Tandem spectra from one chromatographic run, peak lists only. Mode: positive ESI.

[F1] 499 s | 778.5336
  778.5344 : 10000
  761.6386 : 340
  743.6203 : 4104
  725.6198 : 590
  718.4905 : 330
  623.3794 : 273
  473.3308 : 1071
  461.2917 : 235
  221.0465 : 712
  100.1124 : 1232

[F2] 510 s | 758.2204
  758.2207 : 10000
  503.1083 : 1196
  429.0880 : 803
  415.0367 : 518
  355.0705 : 487
  341.0173 : 784
  326.9659 : 168
  281.0509 : 1614
  221.0834 : 350
  147.0660 : 187

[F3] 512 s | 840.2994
  840.2961 : 10000
  779.9520 : 1101
  100.1153 : 986
  97.0758 : 388

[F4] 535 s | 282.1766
  241.0367 : 1059
  240.1326 : 1057
  223.1023 : 1019
  222.0626 : 2642
  221.9711 : 813
  180.9778 : 10000
  162.0061 : 9463
  102.9672 : 692
  101.9507 : 2822
  98.9764 : 1086

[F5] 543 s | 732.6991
  732.6997 : 10000
  715.5898 : 310
  715.5143 : 194
  697.4401 : 153
  645.5908 : 331
  547.3262 : 390
  281.1914 : 152
  183.2143 : 191
  177.1130 : 154
  88.1127 : 1472

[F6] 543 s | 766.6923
  766.6887 : 10000
  764.2355 : 85
  748.7196 : 84
  731.5710 : 167
  706.5271 : 109
  581.5632 : 99
  581.5375 : 875
  580.5409 : 136
  579.5262 : 266
  100.1126 : 1346

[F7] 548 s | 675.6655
  675.6656 : 1440
  640.6290 : 10000
  360.3526 : 3230

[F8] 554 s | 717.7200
  640.6289 : 3231
  630.6000 : 641
  184.0724 : 1607
  60.0852 : 1752
  60.0692 : 989
  60.0599 : 593
  59.0630 : 10000

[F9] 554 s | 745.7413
  646.6035 : 1029
  88.1137 : 6920
  88.0771 : 10000

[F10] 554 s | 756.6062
  756.6065 : 10000
  696.5834 : 4094
  636.5585 : 172
  416.3188 : 126
  397.2778 : 155
  337.2416 : 2546
  100.1141 : 331

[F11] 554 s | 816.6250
  816.6183 : 371
  757.6025 : 381
  756.6071 : 10000
  756.5459 : 1232
  754.5497 : 500
  696.5914 : 2827
  397.2975 : 311
  337.2438 : 1249

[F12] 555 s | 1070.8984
  1070.9137 : 2494
  680.6208 : 9033
  413.2663 : 10000

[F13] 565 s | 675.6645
  675.6644 : 1013
  640.6269 : 10000
  360.3512 : 1495

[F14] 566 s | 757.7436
  757.7441 : 10000
  740.5141 : 149
  697.5980 : 579
  697.5775 : 145
  696.6090 : 181
  484.3715 : 90
  337.2335 : 126
  100.1126 : 2441

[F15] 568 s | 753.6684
  753.6740 : 10000
  88.1126 : 95
  59.0627 : 1053

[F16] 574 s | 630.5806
  630.5880 : 10000
  100.1133 : 2285

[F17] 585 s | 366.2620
  366.2639 : 797
  305.9550 : 305
  282.1751 : 325
  279.0939 : 10000
  263.0173 : 345
  201.0487 : 1181
  88.1136 : 3328

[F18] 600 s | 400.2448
  400.2397 : 3618
  383.2755 : 1244
  339.9675 : 5854
  339.9246 : 1802
  295.9653 : 1261
  279.9200 : 3516
  220.9172 : 2542
  88.1138 : 10000
  88.0765 : 1055
  74.0997 : 2145

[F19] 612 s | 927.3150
  927.3176 : 10000
  698.6356 : 369
  670.6075 : 814
  579.5253 : 589
  495.4089 : 156
  59.0644 : 524

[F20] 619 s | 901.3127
  901.3158 : 10000
  613.8931 : 1520
  612.8838 : 2939
  611.8624 : 243
  598.8633 : 240
  597.8651 : 2544
  596.8552 : 4243
  595.9539 : 168
  595.8482 : 443
  420.4118 : 171

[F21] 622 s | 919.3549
  919.3518 : 9888
  615.8990 : 873
  614.8937 : 10000
  613.8902 : 6870
  612.8855 : 596

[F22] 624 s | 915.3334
  915.3320 : 10000
  614.8941 : 250
  613.8909 : 1687
  612.8843 : 4167
  611.8787 : 6460
  610.8723 : 6270
  609.8652 : 677

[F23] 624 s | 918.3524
  918.3488 : 8008
  614.8978 : 2010
  613.8903 : 10000
  612.8856 : 2056

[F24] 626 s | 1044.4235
  984.2985 : 2212
  924.2918 : 9648
  923.3058 : 10000
  922.3106 : 6426
  670.8355 : 3652
  611.8870 : 3489
  331.4023 : 1284
  144.1366 : 423
  144.1014 : 5078
  102.0928 : 4868

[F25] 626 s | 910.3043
  910.3021 : 10000
  612.8943 : 169
  612.8750 : 246
  611.8829 : 562
  610.8706 : 967
  609.8647 : 1202
  608.8608 : 1631
  607.8536 : 1499
  606.8461 : 1641
  605.8438 : 1428

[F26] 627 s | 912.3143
  912.3126 : 10000
  613.8885 : 297
  612.8876 : 680
  611.8747 : 1085
  610.8738 : 1539
  609.8642 : 2251
  608.8573 : 2418
  607.8542 : 1794
  606.8416 : 166

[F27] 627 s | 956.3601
  852.1078 : 2171
  849.5491 : 4335
  699.6557 : 5900
  613.4827 : 3685
  59.0634 : 10000

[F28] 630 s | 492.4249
  475.3000 : 2166
  419.2262 : 1017
  411.0972 : 736
  409.2779 : 309
  363.1747 : 1656
  307.1107 : 971
  251.0480 : 848
  102.1288 : 10000
  101.1150 : 384
  100.1143 : 621

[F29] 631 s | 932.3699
  932.3657 : 10000
  629.9177 : 858
  628.9103 : 1919
  627.9055 : 2500
  626.9037 : 117
  625.8870 : 136
  613.8939 : 350
  612.8837 : 1083
  611.8802 : 1024

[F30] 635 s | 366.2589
  331.9491 : 507
  279.0944 : 10000
  263.0175 : 387
  223.1027 : 550
  201.0476 : 1268
  149.0195 : 340
  88.1134 : 4414

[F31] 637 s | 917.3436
  917.3427 : 10000
  614.8989 : 265
  613.8918 : 2988
  612.8859 : 5405
  611.8828 : 477

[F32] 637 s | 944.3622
  944.3682 : 10000
  643.9386 : 616
  642.9285 : 818
  641.9237 : 1310
  640.9148 : 956
  639.9080 : 1495
  611.8735 : 338
  610.8802 : 334
  609.8621 : 603
  608.8564 : 511

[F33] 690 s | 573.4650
  573.4672 : 10000
  513.2243 : 357
  59.0645 : 1937

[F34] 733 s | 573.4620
  573.4653 : 10000
  453.1886 : 434
  261.1066 : 659
  59.0630 : 2231

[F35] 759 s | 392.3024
  331.9525 : 739
  314.9268 : 698
  296.9167 : 828
  286.8949 : 430
  280.1649 : 491
  271.9404 : 1715
  168.0368 : 729
  167.0344 : 1114
  150.0266 : 5259
  149.0234 : 10000

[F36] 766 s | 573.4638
  573.4689 : 10000
  455.2206 : 180
  59.0626 : 1913

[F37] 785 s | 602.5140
  602.5056 : 10000
  525.2181 : 421
  88.1130 : 3191
  88.0770 : 834

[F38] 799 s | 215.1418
  174.0082 : 739
  173.9880 : 422
  173.1310 : 337
  154.9773 : 7217
  131.9614 : 846
  113.9513 : 10000
  71.9425 : 706
  69.9629 : 1072

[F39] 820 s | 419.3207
  419.3214 : 2431
  358.9513 : 2249
  340.9433 : 1096
  314.9614 : 10000
  275.1623 : 1476
  256.9966 : 1903
  149.0225 : 3440
  127.1520 : 1338
  89.1169 : 1680
  88.1120 : 2088

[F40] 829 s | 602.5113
  602.5093 : 10000
  525.2192 : 347
  88.1131 : 4287
  88.0750 : 907

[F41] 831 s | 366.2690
  279.0948 : 10000
  263.0141 : 412
  201.0474 : 1261
  88.1134 : 3206

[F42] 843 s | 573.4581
  513.1941 : 8779
  59.0637 : 10000

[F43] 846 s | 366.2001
  366.2023 : 3491
  331.9545 : 700
  305.9524 : 336
  296.9163 : 662
  279.0950 : 10000
  263.0150 : 519
  262.0014 : 518
  201.0482 : 1543
  88.1135 : 3364

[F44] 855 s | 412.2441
  376.9165 : 2007
  352.0373 : 647
  351.9420 : 1293
  351.9221 : 431
  180.9772 : 618
  100.1132 : 10000
  83.0868 : 314

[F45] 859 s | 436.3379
  391.2861 : 9940
  376.0208 : 2598
  375.9648 : 5197
  358.9359 : 3174
  348.0320 : 10000
  271.9777 : 9945
  263.0565 : 4076
  213.9334 : 2451
  149.0236 : 2862
  88.1121 : 629

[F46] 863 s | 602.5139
  602.5109 : 10000
  567.3846 : 281
  543.2657 : 275
  542.2316 : 367
  537.2508 : 365
  525.2147 : 721
  519.2654 : 269
  498.0017 : 351
  88.1135 : 4158
  88.0779 : 1089

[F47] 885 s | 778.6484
  778.6576 : 8525
  761.6285 : 1010
  743.6247 : 10000
  725.6151 : 789
  579.5333 : 396
  473.3293 : 3381
  461.2937 : 825
  221.0492 : 2148
  193.0176 : 381
  116.1431 : 759

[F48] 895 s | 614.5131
  614.5170 : 10000
  597.4004 : 325
  579.3780 : 1438
  563.3397 : 1556
  309.0492 : 321
  295.0307 : 342
  281.0133 : 1183
  267.0023 : 393
  252.9840 : 330
  100.1128 : 2218

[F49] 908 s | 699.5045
  601.5170 : 10000
  579.5378 : 8654

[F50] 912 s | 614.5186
  614.5151 : 10000
  597.4636 : 428
  597.3884 : 641
  579.3770 : 2036
  563.3479 : 1500
  549.3264 : 547
  295.0278 : 417
  281.0175 : 1271
  252.9844 : 557
  100.1128 : 1984

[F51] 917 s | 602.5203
  537.2554 : 661
  525.2167 : 1634
  525.2023 : 436
  88.1138 : 10000
  88.0773 : 2186

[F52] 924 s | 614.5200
  614.5146 : 10000
  597.3725 : 368
  579.3802 : 1268
  563.3447 : 1929
  561.3556 : 214
  295.0297 : 698
  281.0131 : 1312
  267.0016 : 467
  252.9850 : 407
  100.1135 : 1898

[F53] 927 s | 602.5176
  602.5089 : 10000
  537.2562 : 289
  525.2216 : 1096
  417.2542 : 340
  88.1137 : 4546
  88.0777 : 1014

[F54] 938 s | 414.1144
  414.1110 : 2118
  378.9182 : 10000
  353.9435 : 3181
  353.9088 : 734
  266.0277 : 1273
  208.9514 : 1411
  180.9819 : 525
  102.1297 : 526
  88.1132 : 7512
  88.0772 : 1282

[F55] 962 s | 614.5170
  614.5156 : 10000
  579.3732 : 1722
  563.3393 : 1863
  551.2913 : 607
  549.3347 : 559
  295.0315 : 597
  281.0158 : 1199
  266.9971 : 438
  252.9845 : 348
  100.1128 : 2366

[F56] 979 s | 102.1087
  74.0986 : 5819
  72.0830 : 1700
  60.0839 : 5493
  60.0473 : 10000
  58.0682 : 8845

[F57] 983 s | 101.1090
  101.1111 : 10000
  84.0906 : 2864
  83.0882 : 274
  60.0460 : 220
  59.0629 : 2798
  57.0768 : 101
  56.0604 : 2432
  55.0573 : 1630

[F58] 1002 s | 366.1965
  348.9862 : 430
  296.9070 : 595
  286.8990 : 390
  279.0925 : 10000
  201.0478 : 1143
  88.1125 : 4214

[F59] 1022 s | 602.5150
  537.2578 : 437
  525.2249 : 2808
  88.1131 : 10000
  88.0773 : 3186

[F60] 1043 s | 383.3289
  383.3301 : 10000
  339.0025 : 1056
  322.9919 : 1335
  301.1325 : 166
  262.9775 : 138
  256.9645 : 374
  236.9347 : 229
  218.9484 : 377
  180.9806 : 171
  88.1144 : 170

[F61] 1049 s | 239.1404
  239.1414 : 10000
  180.9809 : 916
  180.9723 : 1373
  163.0752 : 3477
  105.0336 : 2092
  80.9567 : 1225
  80.9473 : 3521

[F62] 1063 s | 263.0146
  203.1126 : 5920
  203.0785 : 1480
  180.9798 : 838
  143.0565 : 2857
  143.0230 : 1490
  104.9928 : 10000
  101.9510 : 1258

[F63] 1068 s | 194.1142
  194.1177 : 10000
  135.0451 : 3748
  107.0493 : 1377
  77.0397 : 142
  58.0680 : 522

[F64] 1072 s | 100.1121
  100.1144 : 7070
  83.0876 : 7168
  55.0576 : 10000
  53.0433 : 426

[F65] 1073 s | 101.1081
  101.1102 : 10000
  84.0906 : 3733
  83.0871 : 266
  59.0626 : 2542
  56.0701 : 328
  56.0596 : 1633
  55.0569 : 1262
  54.0444 : 786

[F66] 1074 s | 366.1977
  331.9619 : 1536
  314.9273 : 3142
  305.8824 : 1327
  296.9193 : 436
  279.0941 : 10000
  261.9464 : 818
  243.8825 : 3291
  223.1089 : 378
  173.0523 : 5103

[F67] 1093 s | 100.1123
  100.1139 : 8359
  83.0873 : 7432
  55.0577 : 10000
  53.0421 : 448

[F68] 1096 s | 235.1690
  235.1722 : 10000
  227.1907 : 1244
  222.9106 : 739
  222.8010 : 739
  218.1132 : 731
  216.9619 : 1277
  179.1125 : 1547
  158.0140 : 830
  113.9518 : 1057
  98.9779 : 1355

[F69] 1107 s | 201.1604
  201.1573 : 3667
  159.9738 : 5537
  159.0312 : 2898
  141.0415 : 2388
  141.0028 : 1791
  140.0011 : 2379
  118.9447 : 5483
  100.9556 : 1659
  99.9793 : 4380
  98.9779 : 10000

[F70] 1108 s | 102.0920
  102.0942 : 10000
  74.0992 : 711
  72.0791 : 276
  60.0847 : 1362
  60.0477 : 9060
  58.0671 : 583

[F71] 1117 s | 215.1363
  215.1355 : 1870
  196.9438 : 5103
  173.0848 : 1677
  156.9496 : 1918
  154.9730 : 4763
  154.9311 : 10000
  131.0846 : 1460
  113.9510 : 9121
  112.9218 : 6777
  98.9745 : 1776

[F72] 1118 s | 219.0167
  159.0339 : 7061
  158.9951 : 2510
  98.9762 : 10000
  54.9894 : 994

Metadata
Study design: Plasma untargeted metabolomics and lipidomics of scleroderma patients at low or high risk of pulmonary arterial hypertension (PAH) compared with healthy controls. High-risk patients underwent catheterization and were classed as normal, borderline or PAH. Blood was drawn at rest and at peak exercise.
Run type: standard
Material: lipid standards
Method: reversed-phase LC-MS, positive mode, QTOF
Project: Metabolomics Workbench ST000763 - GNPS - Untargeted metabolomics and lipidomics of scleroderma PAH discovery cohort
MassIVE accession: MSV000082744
